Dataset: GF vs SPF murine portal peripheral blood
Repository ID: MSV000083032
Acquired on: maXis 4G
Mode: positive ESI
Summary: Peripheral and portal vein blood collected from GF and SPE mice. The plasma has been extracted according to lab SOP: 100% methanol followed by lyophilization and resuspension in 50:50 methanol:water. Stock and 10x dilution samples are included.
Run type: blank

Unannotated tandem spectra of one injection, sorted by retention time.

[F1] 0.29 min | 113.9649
DOMINANT (50-100%) | 113.9652
MAJOR (15-50%) | 90.9501
MINOR (4-15%) | 96.0479,97.0283,86.0596,108.9598

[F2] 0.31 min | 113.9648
DOMINANT (50-100%) | 113.9645
MAJOR (15-50%) | 108.9585,90.9488
MINOR (4-15%) | 100.0328,95.0531,84.9360,92.9958,100.9473

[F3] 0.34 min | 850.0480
DOMINANT (50-100%) | 807.9973
MINOR (4-15%) | 850.0510,808.9982,236.9611,505.9939,675.9747,547.7739,563.9734,674.8535,485.8024

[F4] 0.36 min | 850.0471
DOMINANT (50-100%) | 807.9952
MAJOR (15-50%) | 810.0052
MINOR (4-15%) | 299.9279,809.0078,850.0511,667.3948,807.9174,675.9813,216.9400,655.2814

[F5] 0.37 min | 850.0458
DOMINANT (50-100%) | 807.9944
MAJOR (15-50%) | 809.0007,850.0467,675.9979
MINOR (4-15%) | 563.9715,297.9280,319.9303,191.0072,183.9588,691.6003

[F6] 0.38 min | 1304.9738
DOMINANT (50-100%) | 701.9636,703.9594
MAJOR (15-50%) | 1304.9615,582.0134,702.9642,683.9471,711.9725
MINOR (4-15%) | 661.9513,681.9516,602.0147

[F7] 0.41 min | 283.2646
DOMINANT (50-100%) | 283.2658
MAJOR (15-50%) | 239.0242,192.9750,164.9850,163.0285,153.1329,181.1604,218.8646,84.9623,259.0607

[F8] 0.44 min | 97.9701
DOMINANT (50-100%) | 88.0272,96.0123,80.9454,84.9602

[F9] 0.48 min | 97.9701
DOMINANT (50-100%) | 87.0040,97.9665,79.0033,96.0118,84.9612
MAJOR (15-50%) | 93.0182,78.9863,84.0138

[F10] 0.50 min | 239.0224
DOMINANT (50-100%) | 239.0235,170.9161
MAJOR (15-50%) | 123.0839,164.9848,192.9811,206.9155,113.9671,145.9263,218.0136,196.9170

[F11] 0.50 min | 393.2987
DOMINANT (50-100%) | 393.2959
MAJOR (15-50%) | 347.1876,344.9099,302.9577,367.3263,256.0831,129.9697
MINOR (4-15%) | 165.0303,253.0838,342.2182

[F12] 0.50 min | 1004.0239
DOMINANT (50-100%) | 943.9952
MAJOR (15-50%) | 945.0014,790.2009
MINOR (4-15%) | 1000.9509,816.1740,195.1121,915.4710,779.3009,147.9498,595.8519
